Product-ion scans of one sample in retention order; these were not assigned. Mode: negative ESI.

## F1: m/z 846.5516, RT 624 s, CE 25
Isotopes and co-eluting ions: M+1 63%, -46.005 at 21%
   peak_mz          I
=====================
   705.639         26
   567.804         29
   357.280        159
   303.235         31
   301.898         47
   281.249        344
   182.215         29
   112.985        999

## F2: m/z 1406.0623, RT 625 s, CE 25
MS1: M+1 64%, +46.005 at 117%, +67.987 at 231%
   peak_mz          I
=====================
   672.499        334
   494.082         36
   436.286         63
   301.980         41
   253.247         60
   253.218        999
   123.973         32

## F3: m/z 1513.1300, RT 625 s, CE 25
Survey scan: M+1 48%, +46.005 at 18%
   peak_mz          I
=====================
   779.562         36
   778.564         25
   752.526         22
   719.545        338
   718.542        410
   480.310         42
   329.251         24
   304.236         22
   303.235        103
   269.251         35
   256.237        283
   255.234        999
   227.202         36
    78.958         22

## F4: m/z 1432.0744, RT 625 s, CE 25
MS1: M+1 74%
   peak_mz          I
=====================
   698.520        221
   672.497        141
   462.301         40
   444.290         28
   436.283         25
   281.249         43
   267.234         34
   254.221         27
   253.218        999
   229.145         20
   193.855         23

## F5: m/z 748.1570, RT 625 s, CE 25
   peak_mz          I
=====================
   688.533         33
   462.301        128
   444.292         35
   436.284        142
   418.275         48
   329.250        999
   303.234        846
   285.259         70
   259.244         61
   241.218         86
   196.038         26
   140.012         38
    78.958         21

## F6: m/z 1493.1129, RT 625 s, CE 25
   peak_mz          I
=====================
  1100.652        156
   762.244        185
   760.539        208
   749.536        333
   748.531        258
   436.285        190
   330.251        194
   329.250        622
   327.235        220
   304.238        344
   303.269        151
   303.235        999
   176.004        159
   172.819        157

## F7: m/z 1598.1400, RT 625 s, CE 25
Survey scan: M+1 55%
   peak_mz          I
=====================
   864.571        999
   863.571        815
   418.066        165
   354.582        132
   325.678        146
   283.266        285
   281.250        307
   278.150        135
   255.235        258
   241.013        196
   166.657        130

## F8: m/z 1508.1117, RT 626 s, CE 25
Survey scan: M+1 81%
   peak_mz          I
=====================
   774.544         82
   748.532        866
   744.557         29
   715.578         46
   688.538         29
   462.301        135
   444.290         37
   436.286        125
   418.274         39
   329.250        999
   303.234        904
   285.259         58
   281.249         38
   259.244         45
   255.234         65
   241.218         43
   140.011         32
    78.958         36

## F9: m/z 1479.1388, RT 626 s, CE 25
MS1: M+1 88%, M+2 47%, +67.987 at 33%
   peak_mz          I
=====================
   749.539         71
   748.531        825
   729.534         44
   715.580         77
   608.940         43
   462.302        118
   436.285        100
   329.250        861
   304.238         61
   303.234        999
   285.261         81
   281.251        183
   267.234         88
   259.245         90
   256.236         80
   255.234        167
   109.999         43
    78.958         53

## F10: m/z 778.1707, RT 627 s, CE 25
   peak_mz          I
=====================
   718.542        277
   480.312         37
   255.234        999
   227.202         30
   168.044         22

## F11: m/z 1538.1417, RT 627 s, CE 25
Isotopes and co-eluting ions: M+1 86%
   peak_mz          I
=====================
   778.557         30
   744.558        427
   718.542        396
   717.586         30
   716.583         41
   480.311         48
   281.250        391
   255.234        999
   168.043         24

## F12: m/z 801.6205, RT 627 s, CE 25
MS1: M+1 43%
   peak_mz          I
=====================
   741.593        999
   444.024         28
   429.307         25
   308.271         29
   292.238        110
   291.235        133
   281.250         42
   279.234         44
   168.043        188
    78.958         72

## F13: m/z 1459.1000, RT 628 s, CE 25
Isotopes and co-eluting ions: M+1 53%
   peak_mz          I
=====================
   728.530         54
   699.518        184
   698.519        241
   462.300         57
   349.228         28
   281.250        113
   279.235         30
   267.234         84
   254.221        273
   253.218        999
   162.165         29
   140.012         25

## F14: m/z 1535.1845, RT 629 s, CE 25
   peak_mz          I
=====================
   775.550         94
   774.548         89
   745.559         37
   744.560        110
   716.582         24
   715.578        999
   714.550         41
   462.301         34
   330.253         82
   329.250        251
   303.235         20
   282.254         22
   281.250        181
   267.234         61
   255.234         92
   168.042         75
    78.958         47

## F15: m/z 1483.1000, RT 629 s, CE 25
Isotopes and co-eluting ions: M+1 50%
   peak_mz          I
=====================
  1240.161         32
  1174.494         31
   749.530         42
   748.532         39
   723.518        262
   722.516        276
   437.291         42
   436.286         91
   329.248         42
   304.237        278
   303.234        999
   259.244         87
   209.163         28
   146.096         30
    78.958         31

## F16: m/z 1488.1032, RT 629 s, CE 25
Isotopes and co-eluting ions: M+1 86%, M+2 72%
   peak_mz          I
=====================
  1471.131         33
   728.527        535
   636.145         30
   478.298         35
   464.280         38
   441.261         36
   281.250        798
   267.234        999
   253.219         43
   252.314         31
   140.011         30
   122.080         29

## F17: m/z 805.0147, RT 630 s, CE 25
   peak_mz          I
=====================
   745.562        100
   744.558        249
   480.310         43
   282.253        123
   281.250        999
   256.237         48
   255.234        499
   168.043         34

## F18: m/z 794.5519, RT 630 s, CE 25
   peak_mz          I
=====================
   744.559        314
   480.313         37
   305.249        258
   303.233         85
   283.265         32
   281.250        999
   273.183         28
   255.234        445
   205.081         30
   168.042         33

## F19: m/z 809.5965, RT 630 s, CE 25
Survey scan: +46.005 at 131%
   peak_mz          I
=====================
   749.573        861
   747.568        154
   301.901        335
   285.261        254
   284.259        650
   283.257        911
   282.253        999
   281.250        721
   258.243        250
   257.240        492
   256.238        507
   255.233        188
   212.792        101
   187.159        120

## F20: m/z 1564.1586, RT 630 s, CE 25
   peak_mz          I
=====================
   804.582         36
   745.564         25
   744.558        839
   480.312         53
   281.250        999
   255.234        437
   168.043         21

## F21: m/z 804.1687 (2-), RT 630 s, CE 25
   peak_mz          I
=====================
   744.558        878
   480.311         57
   281.250        999
   255.234        467

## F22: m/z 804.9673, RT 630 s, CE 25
   peak_mz          I
=====================
   745.561        108
   744.558        259
   480.311         45
   282.253        120
   281.250        999
   256.237         48
   255.234        475
   168.043         28

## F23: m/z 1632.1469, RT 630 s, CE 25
   peak_mz          I
=====================
  1150.386         31
  1121.438         29
   744.559        101
   669.877         29
   580.698         30
   312.516         28
   301.957         45
   288.014         32
   281.251         88
   269.210         26
   255.234         58
   175.466         30
   140.535         34
   139.590         29
   112.985        999
   103.653         29
    92.591         30
    80.163         26

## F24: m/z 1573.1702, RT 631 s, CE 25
   peak_mz          I
=====================
   753.570        304
   752.558        360
   745.568        330
   744.555        380
   480.390        182
   426.043        143
   359.859        146
   358.727        169
   306.254        261
   305.249        999
   282.253        288
   281.249        932
   280.235        152
   256.238        158
   255.233        331
   199.737        146
    87.674        129
    87.259        131

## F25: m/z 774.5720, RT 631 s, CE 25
   peak_mz          I
=====================
   714.547        247
   464.319         45
   462.301        136
   444.291         51
   329.250        999
   285.260         65
   281.249        110
   267.234        514
   255.232         32
   253.218        104
   140.011         26

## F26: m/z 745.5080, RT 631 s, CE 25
   peak_mz          I
=====================
   481.315         43
   480.312         27
   282.253        760
   281.250        999
   256.237        264
   255.234        438
   224.070         24
   168.043         45

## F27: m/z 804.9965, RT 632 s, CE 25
   peak_mz          I
=====================
   745.561         97
   744.558        253
   480.312         37
   282.253        116
   281.250        999
   256.237         42
   255.234        403
   168.043         30

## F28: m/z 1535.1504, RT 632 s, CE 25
   peak_mz          I
=====================
   775.549        202
   774.552        174
   745.562        155
   744.558        147
   715.720         49
   715.578        999
   714.549        195
   463.305         41
   462.301         75
   330.253        138
   329.250        458
   282.254         81
   281.250        353
   268.238         59
   267.234        239
   255.234        154
   168.043         64
    78.958         68

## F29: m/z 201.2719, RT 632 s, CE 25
   peak_mz          I
=====================
   172.097        929
   107.171        999

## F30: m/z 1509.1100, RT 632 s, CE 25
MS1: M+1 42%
   peak_mz          I
=====================
   749.537        487
   748.532        519
   745.570         59
   744.561         52
   690.536         63
   534.438         67
   463.304         64
   462.302        160
   436.287         87
   418.274         64
   330.255        165
   329.250        609
   304.238        345
   303.234        999
   301.904        100
   281.252         58
   255.236         73
   126.921         52

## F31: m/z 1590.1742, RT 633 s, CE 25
   peak_mz          I
=====================
   770.574        340
   744.558        330
   506.326         31
   480.311         22
   281.250        999
   255.234        159
   253.218         23

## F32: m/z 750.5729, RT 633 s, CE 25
   peak_mz          I
=====================
   690.548        577
   466.331         59
   464.312         34
   463.304         33
   438.300        103
   420.291         48
   331.258         61
   330.253        140
   329.250        779
   305.241         94
   304.237        192
   303.234        291
   285.260         59
   255.262         22
   255.234        330
   241.218        999
   227.202         89
    78.958         26

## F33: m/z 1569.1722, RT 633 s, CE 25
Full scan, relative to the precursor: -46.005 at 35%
   peak_mz          I
=====================
  1254.921         53
  1018.644         55
   749.572         88
   748.572        303
   747.567        523
   746.563        731
   745.560        336
   744.548         58
   284.258        156
   283.256        439
   282.253        999
   281.283         72
   281.250        984
   257.241        136
   256.654         56
   256.237        320
   255.234        373
   112.296         55

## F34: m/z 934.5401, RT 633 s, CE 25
   peak_mz          I
=====================
   888.823         57
   888.651        249
   726.591         72
   564.532         62
   248.871         52
   174.956        999
   161.045         65
   146.961        316
   146.141         50
   101.023         71
    89.024        163

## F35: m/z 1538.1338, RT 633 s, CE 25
   peak_mz          I
=====================
   935.803         68
   878.143         59
   778.552        114
   745.566         70
   744.552        471
   724.966         51
   718.545        398
   716.578         68
   480.312         75
   303.234         73
   281.249        689
   277.724         52
   255.262         76
   255.234        999
   222.939         50
   166.319         53
   105.668         50
    96.934         46

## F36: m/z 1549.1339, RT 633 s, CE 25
   peak_mz          I
=====================
   790.544        205
   789.549        408
   788.544        430
   702.519        639
   701.514        495
   437.269        237
   420.261        196
   419.258        543
   417.244        187
   327.234        174
   301.949        258
   284.267        203
   283.266        999
   281.250        621
   279.234        157
   255.232        151
   152.996        460
    78.958        345

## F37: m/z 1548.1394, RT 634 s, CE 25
   peak_mz          I
=====================
   788.548        646
   744.698         53
   744.558        222
   728.567        130
   701.517        999
   437.267        239
   419.258        644
   417.242        151
   283.298         65
   283.265        867
   281.250        656
   279.233        142
   255.234        103
   253.218         80
   152.995        388
   102.604         52
    90.598         63
    78.958        261

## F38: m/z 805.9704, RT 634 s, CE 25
   peak_mz          I
=====================
   746.563         97
   745.562        409
   481.315         48
   480.308         45
   283.256         47
   282.253        695
   281.250        999
   256.237        232
   255.234        391
   224.070         25
   168.043         43

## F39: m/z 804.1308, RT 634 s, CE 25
   peak_mz          I
=====================
   744.558        297
   480.312         40
   281.250        999
   255.234        368
   168.043         24

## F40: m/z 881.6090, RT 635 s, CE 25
   peak_mz          I
=====================
   821.596        999
   656.961         91
   356.177         95
   330.253        507
   329.251        590
   310.286        158
   309.281        290
   304.238        492
   303.234        877
   284.269        221
   283.265        329
   255.233        179
   197.896        108

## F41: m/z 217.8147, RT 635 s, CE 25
   peak_mz          I
=====================
   155.166        903
   138.766        959
   106.573        907
    99.409        955
    87.722        999
    81.055        935

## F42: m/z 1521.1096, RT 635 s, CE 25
   peak_mz          I
=====================
   761.536        633
   760.532        535
   529.213         63
   474.284         57
   451.305        137
   450.302        260
   432.290         97
   335.344         75
   328.238        353
   327.234        999
   301.895        112
   299.857         59
   284.248        171
   283.244        330
   240.677         62
   178.804         66
   117.209         68
    78.958         77

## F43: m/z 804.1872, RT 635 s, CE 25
   peak_mz          I
=====================
   744.558        449
   480.311         54
   281.250        999
   255.234        349
   253.219         29

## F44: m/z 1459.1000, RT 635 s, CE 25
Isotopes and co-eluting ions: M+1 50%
   peak_mz          I
=====================
   699.520        327
   698.518        318
   437.292         28
   436.284         84
   420.294         21
   418.276         22
   282.255         24
   281.249         38
   280.237        280
   279.234        999
   254.222         51
   253.217        242
   142.139         21

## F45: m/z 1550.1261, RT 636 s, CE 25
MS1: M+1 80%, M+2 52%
   peak_mz          I
=====================
   790.543        908
   789.546         50
   703.524         39
   702.522         81
   701.512         47
   480.311        153
   462.301         31
   419.258         60
   327.234        999
   284.269         37
   283.270        698
   283.238        112
   281.251         60
   229.197         61
   196.038         45
   152.995         51
   140.012         74
    78.958         90

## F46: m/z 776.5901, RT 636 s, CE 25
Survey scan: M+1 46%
   peak_mz          I
=====================
   716.566        965
   492.347         38
   478.333         44
   464.317         31
   330.254         51
   329.250        244
   284.269        224
   283.265        298
   282.253        593
   281.249        999
   267.234        162
   255.234        717
   253.218        220
   241.218        725
   227.201         31
   171.006         34
   168.043         51
   152.996        110

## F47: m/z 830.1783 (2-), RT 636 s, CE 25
   peak_mz          I
=====================
   770.574        595
   506.328         51
   281.250        999

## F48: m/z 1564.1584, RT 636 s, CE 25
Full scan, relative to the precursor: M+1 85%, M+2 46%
   peak_mz          I
=====================
   804.579         34
   744.558        814
   480.312         52
   281.250        999
   255.234        338
   253.218         35
   168.043         20

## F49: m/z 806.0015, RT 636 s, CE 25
   peak_mz          I
=====================
   746.567         79
   745.562        400
   481.314         41
   480.315         35
   283.257         51
   282.253        706
   281.250        999
   256.237        245
   255.234        371
   254.221         23
   253.218         44
   224.070         24
   168.043         40

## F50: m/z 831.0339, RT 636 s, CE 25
   peak_mz          I
=====================
   771.579        114
   770.574        130
   506.327         33
   282.253        174
   281.250        999
   168.042         24

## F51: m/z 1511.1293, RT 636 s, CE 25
   peak_mz          I
=====================
   751.549        414
   750.548        526
   744.553        193
   725.540        337
   724.519        168
   505.109        170
   330.253        368
   329.250        999
   304.238        360
   303.235        678
   281.251        465
   280.237        300
   279.234        915
   241.219        234
    96.264        147
    83.712        155

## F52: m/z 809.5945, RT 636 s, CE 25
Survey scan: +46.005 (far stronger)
   peak_mz          I
=====================
   749.576        893
   732.706        245
   284.261        567
   283.255        999
   282.253        974
   281.251        435
   258.244        196
   257.240        323
   256.238        262
   255.233        321

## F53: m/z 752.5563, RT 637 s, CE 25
   peak_mz          I
=====================
   752.560        268
   692.549        119
   541.544         38
   464.319         96
   440.307         38
   331.256        120
   330.254        205
   329.250        150
   305.250        999
   304.237         58
   303.234        183
   289.217         46
   283.265         44
   279.234        149
   269.250         55
   255.233         43
   242.222         89
   241.218         88

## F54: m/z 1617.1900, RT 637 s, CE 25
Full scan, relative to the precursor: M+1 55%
   peak_mz          I
=====================
   771.577        336
   770.574        372
   506.327         35
   282.253        260
   281.250        999

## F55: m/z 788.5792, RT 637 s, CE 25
   peak_mz          I
=====================
   728.561         25
   701.516        638
   437.269        251
   435.251         30
   419.258        631
   417.244        135
   283.265        999
   281.250        396
   279.234         41
   253.216         26
   152.996        485
    96.969         29
    78.958        219

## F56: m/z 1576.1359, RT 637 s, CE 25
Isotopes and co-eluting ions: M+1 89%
   peak_mz          I
=====================
   816.554         26
   791.547         31
   790.543        879
   789.555         40
   702.520         51
   701.516         41
   480.312        163
   419.257         45
   327.234        999
   284.270         41
   283.271        648
   283.238        152
   281.250         75
   229.197         62
   196.038         50
   152.995         50
   140.012         64
    78.958         72

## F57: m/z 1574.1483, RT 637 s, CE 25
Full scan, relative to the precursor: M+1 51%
   peak_mz          I
=====================
   789.541         37
   788.548        660
   770.569         39
   754.572         75
   744.558         80
   727.527         37
   701.516        999
   437.268        235
   419.258        651
   417.244        125
   305.250         94
   283.265        964
   281.250        591
   279.238         51
   255.234         44
   152.996        410
    96.969         33
    78.958        240

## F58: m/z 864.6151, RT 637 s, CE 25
   peak_mz          I
=====================
   804.596        846
   777.548        213
   721.991         68
   492.347        211
   437.270         87
   419.259        166
   357.285         88
   355.265        541
   329.250        999
   285.262        207
   283.266        382
   241.013         93
   228.149         70
   152.996        269
    78.959         71

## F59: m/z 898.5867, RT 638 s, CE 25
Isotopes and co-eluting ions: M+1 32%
   peak_mz          I
=====================
   112.985        999

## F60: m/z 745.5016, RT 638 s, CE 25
   peak_mz          I
=====================
   481.316         43
   480.312         31
   282.253        759
   281.250        999
   256.237        243
   255.234        399
   254.222         35
   253.218         54
   224.070         26
   168.043         44

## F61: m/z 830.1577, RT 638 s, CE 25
   peak_mz          I
=====================
   770.574        251
   506.328         39
   281.250        999

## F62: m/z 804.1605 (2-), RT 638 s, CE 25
   peak_mz          I
=====================
   744.558        897
   480.312         66
   281.250        999
   255.234        342
   253.218         43
   168.043         23

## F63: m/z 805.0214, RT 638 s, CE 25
   peak_mz          I
=====================
   745.562        106
   744.559        267
   480.311         46
   283.267         21
   282.253        141
   281.250        999
   256.237         48
   255.234        362
   253.218         57
   168.043         24

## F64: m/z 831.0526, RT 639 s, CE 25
   peak_mz          I
=====================
   771.578        126
   770.574        163
   506.327         39
   282.253        179
   281.250        999
   168.043         27

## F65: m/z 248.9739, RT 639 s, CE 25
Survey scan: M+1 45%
   peak_mz          I
=====================
   248.974        999
    94.122         10

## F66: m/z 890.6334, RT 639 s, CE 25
   peak_mz          I
=====================
   830.613        103
   582.319        238
   581.310        182
   420.264        260
   419.258        257
   355.265        208
   308.268        481
   307.265        717
   297.039        126
   284.269        389
   283.265        716
   281.248         56
   259.024         68
   242.015        109
   241.012        999
   223.002        273
   152.996        320
    78.958        149

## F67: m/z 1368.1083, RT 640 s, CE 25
   peak_mz          I
=====================
   912.476         39
   770.573        516
   506.325         51
   281.249        999

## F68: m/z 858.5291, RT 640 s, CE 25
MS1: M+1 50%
   peak_mz          I
=====================
   798.588         97
   790.541        592
   480.310        147
   327.235        999
   304.108         69
   283.271        623
   245.272         73

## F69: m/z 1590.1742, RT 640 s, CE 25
   peak_mz          I
=====================
   770.574        324
   744.558        320
   506.329         29
   480.311         22
   281.250        999
   255.234        145
   253.219         34

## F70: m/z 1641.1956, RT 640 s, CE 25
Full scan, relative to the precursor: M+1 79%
   peak_mz          I
=====================
  1418.864         64
   821.582         82
   795.577        247
   794.573        202
   771.575        177
   770.576        289
   744.556         73
   692.106         70
   525.910         62
   356.025         60
   329.249        101
   304.237        151
   303.234        531
   301.955         98
   283.265        197
   282.252        238
   281.249        999
   255.234         72

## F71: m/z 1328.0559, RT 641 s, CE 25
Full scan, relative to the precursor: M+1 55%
   peak_mz          I
=====================
  1219.752        122
   790.540        781
   480.314        179
   327.234        999
   283.272        538
   283.239        202

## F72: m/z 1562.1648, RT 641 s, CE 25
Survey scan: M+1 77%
   peak_mz          I
=====================
   776.557        251
   775.552        287
   774.547         33
   770.575        370
   716.564        275
   715.572         36
   466.331         39
   356.270         70
   355.265        106
   329.250         34
   283.266        118
   282.255        115
   281.250        999
   267.234        229
   255.234         61
   253.219         43
   241.219         32
   152.996         37

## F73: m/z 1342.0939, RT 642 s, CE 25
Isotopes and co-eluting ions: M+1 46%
   peak_mz          I
=====================
   744.558        999
   335.891        118
   301.948        268
   294.216        130
   281.249        995
   255.234        438

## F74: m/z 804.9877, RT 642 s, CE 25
   peak_mz          I
=====================
   745.562        120
   744.558        290
   480.311         43
   283.266         26
   282.253        128
   281.250        999
   256.237         49
   255.234        418
   253.218        101
   168.042         33

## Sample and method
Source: Homo sapiens
Instrument: ABI Sciex 6600 TripleTOF
Sample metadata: strain: PLC/PRF/5 (PLC) hepatocellular carcinoma cell line; genotype: wild type; material: Cultured cells; chromatography: HILIC; ACQUITY UPLC BEH Amide (100 x 2.1mm,1.7um)
Data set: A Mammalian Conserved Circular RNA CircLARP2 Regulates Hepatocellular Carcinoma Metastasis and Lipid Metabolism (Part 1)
